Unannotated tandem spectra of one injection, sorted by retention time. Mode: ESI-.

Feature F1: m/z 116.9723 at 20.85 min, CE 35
n	mass	Int.
1	59.013	100
2	64.074	34
3	94.856	39
4	99.925	88

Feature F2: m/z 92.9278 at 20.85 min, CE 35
n	mass	Int.
1	50.085	37
2	59.013	100
3	65.014	73
4	72.469	35
5	76.297	36
6	92.927	33

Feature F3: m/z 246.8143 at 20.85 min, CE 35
n	mass	Int.
1	95.013	16
2	108.902	100
3	110.899	29
4	137.036	17
5	175.076	56
6	176.084	21

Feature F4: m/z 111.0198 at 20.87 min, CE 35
n	mass	Int.
1	53.315	100
2	72.179	99
3	103.875	91

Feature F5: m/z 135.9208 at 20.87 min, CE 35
n	mass	Int.
1	57.283	11
2	57.783	13
3	57.801	13
4	61.988	100
5	62.062	14
6	85.583	12
7	85.644	14
8	120.686	15

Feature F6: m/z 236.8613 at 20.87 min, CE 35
n	mass	Int.
1	59.013	100
2	68.059	44
3	104.941	47
4	117.921	42
5	124.940	44

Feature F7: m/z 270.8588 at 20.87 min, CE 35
n	mass	Int.
1	55.080	46
2	55.955	42
3	59.013	100
4	87.936	45
5	151.944	53
6	229.039	61

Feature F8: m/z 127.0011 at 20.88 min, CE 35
n	mass	Int.
1	59.013	100
2	62.027	17
3	77.298	17
4	89.543	15
5	117.667	16

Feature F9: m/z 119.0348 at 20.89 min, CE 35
n	mass	Int.
1	59.014	100

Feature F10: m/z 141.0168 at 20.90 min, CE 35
n	mass	Int.
1	59.014	100

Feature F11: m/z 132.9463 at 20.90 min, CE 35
n	mass	Int.
1	59.014	100
2	60.260	19
3	65.854	17
4	67.610	18
5	72.475	17
6	74.172	19
7	74.419	16
8	76.544	16
9	94.874	18
10	104.290	18

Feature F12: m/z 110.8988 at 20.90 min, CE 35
n	mass	Int.
1	56.320	95
2	73.979	89
3	91.757	91
4	104.461	100
5	106.787	93

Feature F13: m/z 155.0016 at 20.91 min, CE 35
n	mass	Int.
1	59.014	100

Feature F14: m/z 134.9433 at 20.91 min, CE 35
n	mass	Int.
1	59.013	96
2	99.925	100
3	127.116	53

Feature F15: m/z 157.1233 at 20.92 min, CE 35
n	mass	Int.
1	59.014	100

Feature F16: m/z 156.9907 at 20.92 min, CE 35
n	mass	Int.
1	59.014	100

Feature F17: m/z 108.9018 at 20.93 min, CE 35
n	mass	Int.
1	52.289	83
2	54.344	83
3	58.811	75
4	67.539	70
5	74.556	71
6	78.330	100
7	78.332	76
8	84.854	75
9	101.570	91

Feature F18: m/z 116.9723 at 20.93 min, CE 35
n	mass	Int.
1	51.070	31
2	59.013	100
3	73.029	40
4	96.032	35
5	99.925	45

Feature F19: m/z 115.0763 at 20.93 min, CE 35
n	mass	Int.
1	89.392	45
2	115.076	100

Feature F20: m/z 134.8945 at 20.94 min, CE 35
n	mass	Int.
1	59.013	71
2	69.075	22
3	90.935	22
4	99.925	47
5	113.003	24
6	134.894	100

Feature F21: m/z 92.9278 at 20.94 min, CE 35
n	mass	Int.
1	59.013	100
2	65.014	88
3	69.048	43

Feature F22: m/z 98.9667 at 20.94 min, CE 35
n	mass	Int.
1	58.778	16
2	60.993	100
3	72.088	17
4	84.194	16
5	88.778	20
6	88.843	17

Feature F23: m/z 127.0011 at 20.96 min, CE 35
n	mass	Int.
1	59.014	100
2	72.671	17
3	72.830	15
4	103.858	17
5	120.785	15

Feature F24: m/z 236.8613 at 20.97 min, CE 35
n	mass	Int.
1	59.013	92
2	72.969	100
3	141.110	55
4	161.097	51

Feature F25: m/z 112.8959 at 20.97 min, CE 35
n	mass	Int.
1	57.957	82
2	57.962	91
3	69.125	100
4	75.562	77
5	84.069	92
6	106.226	85

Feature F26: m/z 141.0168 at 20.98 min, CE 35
n	mass	Int.
1	59.014	100

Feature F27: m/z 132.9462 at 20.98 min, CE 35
n	mass	Int.
1	59.013	100
2	71.950	19
3	87.905	23
4	101.019	19

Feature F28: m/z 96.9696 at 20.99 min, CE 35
n	mass	Int.
1	50.418	7
2	53.305	8
3	60.993	100

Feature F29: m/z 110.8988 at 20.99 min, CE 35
n	mass	Int.
1	52.737	80
2	56.749	84
3	64.718	82
4	66.158	77
5	66.261	95
6	67.250	92
7	86.210	83
8	87.443	100
9	87.615	96
10	93.034	92
11	94.734	84
12	99.837	82

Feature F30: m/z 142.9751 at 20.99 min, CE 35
n	mass	Int.
1	59.013	100
2	80.916	7

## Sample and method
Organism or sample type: Vibrio cholerae
Acquired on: Thermo Fusion Orbitrap
This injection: material: bacterial cells; strain: N16961 background; method: hilic neg; sample source: Bacterial origin; factor: mutanat
Dataset: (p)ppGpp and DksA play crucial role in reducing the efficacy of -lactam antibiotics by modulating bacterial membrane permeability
